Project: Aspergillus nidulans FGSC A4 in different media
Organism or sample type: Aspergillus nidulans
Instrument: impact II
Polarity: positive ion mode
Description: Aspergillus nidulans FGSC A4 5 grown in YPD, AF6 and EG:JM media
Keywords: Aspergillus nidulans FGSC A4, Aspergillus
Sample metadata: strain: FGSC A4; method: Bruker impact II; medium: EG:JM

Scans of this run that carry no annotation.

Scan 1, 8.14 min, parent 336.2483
intense (50-100%)	284.293,285.296
faint (0-15%)	332.314,336.249,286.298,333.318,314.304,315.306,334.233

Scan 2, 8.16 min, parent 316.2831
intense (50-100%)	255.228,147.112,133.095,298.307,155.101,219.172
moderate (15-50%)	161.127,131.080,145.096,121.096,135.112,135.075,261.216,123.075,173.128,149.090,159.112,254.281

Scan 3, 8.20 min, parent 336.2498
intense (50-100%)	284.294,285.296
moderate (15-50%)	336.250,334.233
faint (0-15%)	224.066,190.868,219.855,215.862,125.090,297.286,332.314,183.028,200.860,243.831,145.097,295.196,159.111,220.130

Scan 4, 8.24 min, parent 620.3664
intense (50-100%)	299.256,227.124,397.222,336.249,415.234
moderate (15-50%)	332.219,292.225,290.206,398.225,334.233,350.227,154.117,337.256,482.292,585.331,262.027,318.238,308.220

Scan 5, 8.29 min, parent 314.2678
intense (50-100%)	255.228
moderate (15-50%)	163.107,121.096,161.126,173.127,133.096,219.170,149.090,131.080,240.266,169.117,261.219,149.127,155.102,159.015,135.112,277.215,137.127

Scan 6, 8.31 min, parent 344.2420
intense (50-100%)	240.229,155.101
moderate (15-50%)	342.372,119.079,152.101,141.066,307.241,139.107,255.230,261.221,255.176,172.129,143.081,282.278,149.127,163.070,153.088,131.047

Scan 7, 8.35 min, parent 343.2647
intense (50-100%)	240.229,296.292
moderate (15-50%)	147.112,269.189,255.228,121.096,156.098,149.092,163.143,141.085,155.102,149.126,340.355,204.933,325.257,169.997
faint (0-15%)	261.218,170.111

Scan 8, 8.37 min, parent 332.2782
intense (50-100%)	330.335,155.102,159.015
moderate (15-50%)	254.864,193.154,284.292,149.091,169.117,125.056,147.111,179.138,272.875,165.123,121.095,219.207,123.076,161.128,135.113

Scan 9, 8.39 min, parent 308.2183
intense (50-100%)	293.209
moderate (15-50%)	275.198,247.203,215.079,277.214,308.219,294.213,304.297
faint (0-15%)	292.225,295.225,265.214,206.111,305.301,159.016,223.129,276.202,291.193,249.218

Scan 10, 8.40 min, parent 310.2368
intense (50-100%)	247.202,159.015
moderate (15-50%)	163.107,165.123,181.118,275.199,145.096,248.206
faint (0-15%)	149.091,155.100,135.111,291.193,119.080,147.111,308.220,131.080,121.095,133.096

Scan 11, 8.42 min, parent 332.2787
intense (50-100%)	155.101,284.295,159.016
moderate (15-50%)	125.091,133.095,149.090,159.112,119.080,193.155,121.095,149.128,295.191,153.122,137.089,161.127,109.093,123.110,142.118

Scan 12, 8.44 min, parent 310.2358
intense (50-100%)	247.203,159.015,163.107
moderate (15-50%)	165.122,179.102,275.199,181.118,165.086,147.112,155.101,169.118,248.207,179.138,131.080,119.080,123.111,135.111,121.097

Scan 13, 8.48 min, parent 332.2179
intense (50-100%)	159.014,179.139,169.117,313.205
moderate (15-50%)	135.076,277.215,165.123,121.095,155.102,227.196,277.837,193.012,137.090,172.856,226.212,133.097,147.111,139.107

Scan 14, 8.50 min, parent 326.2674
intense (50-100%)	161.128,139.070,137.090,147.112,200.124,179.137,135.111,165.123,119.081,156.096,151.106,149.091
moderate (15-50%)	175.143,245.224,121.096,215.883,181.154,195.134

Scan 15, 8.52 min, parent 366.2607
intense (50-100%)	320.255
moderate (15-50%)	324.325,268.261,194.111,321.258,155.983,145.096
faint (0-15%)	325.326,189.159,318.240,190.081,253.996,296.759,165.087,261.019,147.040,269.186,244.788

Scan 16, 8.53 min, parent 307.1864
intense (50-100%)	247.203
moderate (15-50%)	149.091,248.206
faint (0-15%)	179.138,275.198,163.107,212.233,191.103,159.016,195.133,145.096,159.112,131.079,165.123,181.118,293.209,147.112,119.081

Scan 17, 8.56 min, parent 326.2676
intense (50-100%)	147.112,133.095,161.128,135.111,179.138,165.123,119.080,123.111
moderate (15-50%)	247.202,161.090,123.075,149.091,263.234,215.886,151.106,173.128,121.096,163.107

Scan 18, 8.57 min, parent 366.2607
intense (50-100%)	320.254
moderate (15-50%)	194.111,318.237
faint (0-15%)	324.326,268.261,321.256,322.308,366.260,172.000,220.126,256.257,282.276,262.801,244.155,151.092,225.038,272.798,238.060

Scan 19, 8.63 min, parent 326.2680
intense (50-100%)	133.096,179.138,145.096,161.128
moderate (15-50%)	119.080,149.091,125.090,245.223,277.215,263.237,121.096,155.103,293.210,135.075,284.291,175.142,167.102,147.111

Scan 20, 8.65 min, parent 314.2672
intense (50-100%)	247.203,159.016,255.229,155.101,248.205,169.117
moderate (15-50%)	179.138,165.122,135.075,183.133,161.126,123.111,207.028,149.128,163.106,149.091,131.080,139.106

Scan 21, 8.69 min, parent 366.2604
intense (50-100%)	320.254
moderate (15-50%)	321.257
faint (0-15%)	366.262,324.325,268.262,322.262,194.110,210.104,176.138,159.112

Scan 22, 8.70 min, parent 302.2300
intense (50-100%)	300.288,283.045,254.246,285.204,217.856,267.193,282.277
moderate (15-50%)	283.261,113.055,212.233,283.174,190.868,137.127,235.868,263.234,286.207,280.867,281.242

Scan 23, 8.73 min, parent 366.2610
intense (50-100%)	320.255
moderate (15-50%)	321.258
faint (0-15%)	366.260,324.324,182.955,196.971,178.960,308.291,318.240,325.328,194.111,133.097,268.263,309.277,151.092

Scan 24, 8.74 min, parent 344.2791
intense (50-100%)	245.223,147.111,161.127,133.096,263.234,175.143
moderate (15-50%)	141.122,121.096,246.228,123.111,219.207,163.143,149.127,165.122,155.102,119.080,179.138,123.075

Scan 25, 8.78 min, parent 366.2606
intense (50-100%)	320.255
moderate (15-50%)	321.258
faint (0-15%)	366.260,324.324,310.309,194.110,178.960,196.970,180.975,309.275,268.261,197.969,194.955

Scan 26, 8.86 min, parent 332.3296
intense (50-100%)	240.265
moderate (15-50%)	332.330,241.269
faint (0-15%)	179.139,175.144,220.126,121.095,249.829,190.867,172.128

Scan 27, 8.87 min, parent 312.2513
intense (50-100%)	247.203
moderate (15-50%)	147.112,159.016,169.117,179.138,121.096,149.092,248.207
faint (0-15%)	255.231,131.080,133.096,183.134,151.106,155.102,161.128,165.123,135.112,125.090

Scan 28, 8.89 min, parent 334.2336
intense (50-100%)	240.265
moderate (15-50%)	332.329,241.269
faint (0-15%)	267.841,254.867,155.103,206.109,295.193,172.857,220.127,227.196,331.210,334.233,166.897,175.144,249.828,277.836,256.862

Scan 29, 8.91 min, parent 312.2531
intense (50-100%)	247.203
moderate (15-50%)	159.017,255.229
faint (0-15%)	149.090,277.214,121.095,197.150,248.204,179.139,147.111,123.112,119.081,231.208,169.117,187.143,293.211,270.278,135.111

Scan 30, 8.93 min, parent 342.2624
intense (50-100%)	133.095,268.297,340.357,240.228,135.111,283.262,121.096,147.111,155.103,161.128,245.222,137.091,119.080
moderate (15-50%)	263.233,123.110,151.106,165.123,219.206

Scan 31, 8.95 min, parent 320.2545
intense (50-100%)	219.170,209.112
moderate (15-50%)	155.101,193.011,307.224,172.858,162.828,318.315,220.172,135.922,203.137,225.040,217.857,237.846,202.863,183.998,172.127,212.876

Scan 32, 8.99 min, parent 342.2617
intense (50-100%)	279.230,280.261,263.234,261.219
moderate (15-50%)	245.223,296.256,281.245,243.208,280.233,233.223,298.271,340.357
faint (0-15%)	278.246,281.263,262.222,251.234,177.159,277.214

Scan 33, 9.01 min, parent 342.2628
intense (50-100%)	121.096,135.112,219.077,243.208,149.128,261.218,340.356,283.261,240.229,155.101
moderate (15-50%)	163.143,173.128,153.122,159.112,149.091,133.096,147.111,177.158

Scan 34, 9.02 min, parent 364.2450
intense (50-100%)	324.325
moderate (15-50%)	318.238,364.244,320.255
faint (0-15%)	319.242,178.960,194.111,244.153,182.954,135.112,123.112,171.111,321.258,196.971,191.042,147.113,123.075,306.774

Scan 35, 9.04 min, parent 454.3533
intense (50-100%)	155.101,327.042,245.224,310.156,184.013,169.999,263.235
moderate (15-50%)	256.059,226.059,156.098,224.114,280.262,264.236,335.191,142.119,138.086,239.059,320.255

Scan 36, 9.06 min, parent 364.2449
intense (50-100%)	324.324
faint (0-15%)	318.239,320.254,364.244,194.110,319.243,321.256,283.259,135.111

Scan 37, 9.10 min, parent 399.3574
intense (50-100%)	296.292
moderate (15-50%)	297.296,283.261
faint (0-15%)	309.277,310.280,311.293,284.263,298.299,141.953,310.308

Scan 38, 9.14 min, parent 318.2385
intense (50-100%)	255.229,219.170,183.997
moderate (15-50%)	155.990,147.112,217.191,169.116,233.851,145.096,233.875,242.068,270.240,133.925,190.868,170.005,316.181,298.272,184.020

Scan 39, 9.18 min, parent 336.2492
intense (50-100%)	220.127
faint (0-15%)	221.130,295.272,222.134,234.142,336.250,172.858,175.143,206.111,278.247,154.117,170.112

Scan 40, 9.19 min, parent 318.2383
intense (50-100%)	255.229,318.237,219.171
moderate (15-50%)	183.996,163.142,203.138,200.862,169.014,154.998,155.989,183.135,256.230,135.112,279.228,157.984,302.245,135.920,119.078

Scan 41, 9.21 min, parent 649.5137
intense (50-100%)	336.249,220.127
moderate (15-50%)	318.239,334.233,337.253
faint (0-15%)	221.130,319.243,165.107,151.091,352.246,296.256,332.220,180.095,350.228,206.111,194.111,279.231,335.237

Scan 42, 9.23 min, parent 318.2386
intense (50-100%)	318.239,219.170,255.229,170.006,155.989,155.101
moderate (15-50%)	121.095,135.111,133.924,186.144,177.125,183.996,220.175,132.083,167.137,204.154,137.090,298.273

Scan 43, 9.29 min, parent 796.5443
intense (50-100%)	277.214,133.081
moderate (15-50%)	233.187,177.108,318.239,278.218,321.241
faint (0-15%)	796.544,175.092,303.230,265.162,221.133,219.118,279.226,209.114,259.204,211.129,235.130

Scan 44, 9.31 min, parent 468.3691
intense (50-100%)	263.235,296.257,279.230,172.128
moderate (15-50%)	170.113,280.261,141.952,245.223,155.102,281.049,227.197,318.238,320.253,261.217,466.498,173.074,184.013,349.168

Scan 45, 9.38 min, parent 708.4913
intense (50-100%)	318.238,366.260,364.245,277.215
moderate (15-50%)	351.186,336.249,365.249,194.111,320.254,396.182,319.242,279.230,350.176,206.112,349.167,233.188,177.107,133.080

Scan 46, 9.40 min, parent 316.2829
intense (50-100%)	255.229
moderate (15-50%)	298.272,256.232
faint (0-15%)	254.245,299.275,155.102,219.171,212.876,149.127,135.920,161.127,149.090,121.096,123.111,137.090,172.127,133.096,261.217

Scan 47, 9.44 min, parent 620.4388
intense (50-100%)	318.239
moderate (15-50%)	319.242
faint (0-15%)	322.271,277.214,320.248,296.256,322.234,323.272,279.230,299.255,263.235,147.075,349.167,336.250,294.241,468.281

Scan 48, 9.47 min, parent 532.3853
intense (50-100%)	318.240
moderate (15-50%)	277.214,233.186,319.241,337.181,194.112,270.240,403.234,220.127,327.157
faint (0-15%)	263.234,242.171,320.254,309.151,261.218,155.101,298.270,133.080

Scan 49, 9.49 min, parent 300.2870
intense (50-100%)	135.111,121.096,169.118,240.265,149.128
moderate (15-50%)	189.860,125.091,136.115,199.856,170.121,167.138,153.122,163.144,139.106,183.133,265.249,256.261,142.118

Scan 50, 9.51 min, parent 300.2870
intense (50-100%)	169.117,170.120
moderate (15-50%)	135.111,240.265,121.096,189.861,155.138,139.106,149.127
faint (0-15%)	282.277,154.125,199.856,122.100,153.122,163.143,136.114,181.154,207.872

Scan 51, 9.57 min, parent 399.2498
intense (50-100%)	311.292
moderate (15-50%)	312.296,283.261
faint (0-15%)	296.294,284.263,313.299,379.313,309.277

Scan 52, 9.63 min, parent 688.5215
intense (50-100%)	318.239,549.526,394.256,177.107
moderate (15-50%)	133.081,366.261,170.113,184.068,550.530,155.101,503.307,194.111,319.241,334.233,364.246,277.212,221.135,279.231

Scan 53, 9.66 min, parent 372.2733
intense (50-100%)	280.261,369.383
moderate (15-50%)	263.234,245.224,268.261,370.385,335.294,227.124,336.100,298.272,308.293,281.263,370.313,283.261,370.348
faint (0-15%)	292.223,368.389,310.236

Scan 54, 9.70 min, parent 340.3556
intense (50-100%)	340.356
faint (0-15%)	240.230,121.096,149.127,153.122,245.222,137.090,161.128,159.111,261.219,147.112,219.857,135.111,233.223,283.262,243.207,177.157,155.101

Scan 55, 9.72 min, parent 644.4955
intense (50-100%)	318.239
moderate (15-50%)	350.229,336.251,334.233,177.107,319.242
faint (0-15%)	320.253,332.219,220.128,133.080,302.243,332.255,155.101,206.111,194.110,459.279,280.262,352.243

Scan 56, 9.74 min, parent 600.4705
intense (50-100%)	311.293,215.124,133.080,318.239
moderate (15-50%)	177.107,415.254,312.297
faint (0-15%)	288.252,290.207,416.258,221.134,327.203,371.226,178.111,319.241,279.230,227.198,320.255

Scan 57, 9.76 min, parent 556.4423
intense (50-100%)	177.107,133.080,371.226
moderate (15-50%)	311.294,340.320,327.198,318.239,221.135,201.108,283.171,320.256,155.101
faint (0-15%)	283.261,134.083,225.039,383.242,280.262,366.259

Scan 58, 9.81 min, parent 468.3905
intense (50-100%)	170.113,155.102,172.128
moderate (15-50%)	133.080,279.229,283.173,245.223,263.234,177.108,280.261,296.258,466.498,368.353,239.145,169.999,225.109,188.123,261.219

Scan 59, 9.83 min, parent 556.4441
intense (50-100%)	133.080,227.197,318.239
moderate (15-50%)	383.205,320.254,280.263,311.290,552.506,371.230,283.262,340.318,279.229,270.241,245.224,225.042,261.219,172.129,170.114

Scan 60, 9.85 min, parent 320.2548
intense (50-100%)	219.171
moderate (15-50%)	256.234,318.239,135.074,185.887,320.252,135.921,215.862,284.294,170.005,255.230,149.090,235.852,217.858,261.222,154.996,172.858,133.923

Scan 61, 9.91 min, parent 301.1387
intense (50-100%)	189.861,199.855
moderate (15-50%)	256.261,147.111,212.234,215.886,133.095,172.857,161.128,135.111,207.872,227.861,171.849,149.128,170.120,128.866
faint (0-15%)	109.096,247.076

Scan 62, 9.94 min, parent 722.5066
intense (50-100%)	291.230,318.240,247.202
moderate (15-50%)	385.183,177.108,194.110,184.069,133.080,366.262,378.224,302.243,263.232,149.126,319.239,165.087,382.256,292.231,281.068

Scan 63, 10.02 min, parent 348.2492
intense (50-100%)	247.074,291.065
moderate (15-50%)	227.197,302.243,309.076,245.058,245.079
faint (0-15%)	265.087,248.080,173.129,234.106,304.187,119.080,283.259,172.857,161.128,167.102,155.102

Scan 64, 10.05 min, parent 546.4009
intense (50-100%)	291.230,247.202
moderate (15-50%)	165.086,133.080,177.107,209.113,292.232
faint (0-15%)	302.243,403.233,248.205,220.126,335.256,318.238,315.178,273.218,147.076,221.135,121.059

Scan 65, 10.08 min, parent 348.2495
intense (50-100%)	247.075,291.064,302.243
moderate (15-50%)	227.198,219.856,133.096,265.087,245.060,219.170,283.262,137.101,248.079,303.245,194.110,346.343,155.104,151.104,206.111

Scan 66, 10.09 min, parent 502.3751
intense (50-100%)	268.297,266.281
moderate (15-50%)	291.230,247.202,165.086
faint (0-15%)	256.261,359.205,209.113,267.285,133.080,228.228,269.300,239.234,177.107,292.233,248.206,121.060,318.239

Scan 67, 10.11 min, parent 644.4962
intense (50-100%)	318.239
moderate (15-50%)	302.243,319.242
faint (0-15%)	133.080,320.253,303.247,177.108,334.234,348.250,336.250,346.272,332.219

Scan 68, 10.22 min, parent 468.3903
intense (50-100%)	133.080,283.173,177.107
moderate (15-50%)	170.113,239.146,195.118,227.197,270.241,466.498
faint (0-15%)	284.176,280.262,245.223,263.235,335.189,153.086,178.111,154.117,464.307

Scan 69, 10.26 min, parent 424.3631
intense (50-100%)	133.080,354.372,239.145,324.325
moderate (15-50%)	256.261,298.308,195.118,177.108,325.327
faint (0-15%)	355.374,151.092,282.312,376.318,196.122,134.083,240.148,257.264,155.103

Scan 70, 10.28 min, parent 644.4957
intense (50-100%)	318.238
moderate (15-50%)	319.242,302.243
faint (0-15%)	336.248,334.233,320.253,280.261,177.108,263.233,133.080,350.229,220.127,303.246,261.219,332.217,245.224,348.251,350.266

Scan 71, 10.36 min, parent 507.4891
intense (50-100%)	254.245,268.297
moderate (15-50%)	237.218,219.207,266.282,255.248
faint (0-15%)	269.301,256.260,504.515,267.285,238.221,239.233,220.210,149.127,163.143,198.181,133.080,505.518

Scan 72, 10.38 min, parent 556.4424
intense (50-100%)	133.080,177.108
moderate (15-50%)	270.240,223.061,371.227,311.294,354.171,225.040,277.214,355.069,261.219,224.122,396.383,304.257,210.108,307.155,278.219,327.201

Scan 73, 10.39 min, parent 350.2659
intense (50-100%)	194.111
moderate (15-50%)	155.101,137.102,227.197,271.777,299.783,304.257,165.106,150.085,109.096,289.789,156.104,307.800
faint (0-15%)	172.128,248.121,173.129,184.021,234.106

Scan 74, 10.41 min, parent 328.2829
intense (50-100%)	149.127,135.111,282.277,247.239,240.265,265.250,215.885,121.096
moderate (15-50%)	326.377,177.159,163.143,153.122,125.091,191.175,139.106,167.138,264.266,156.133
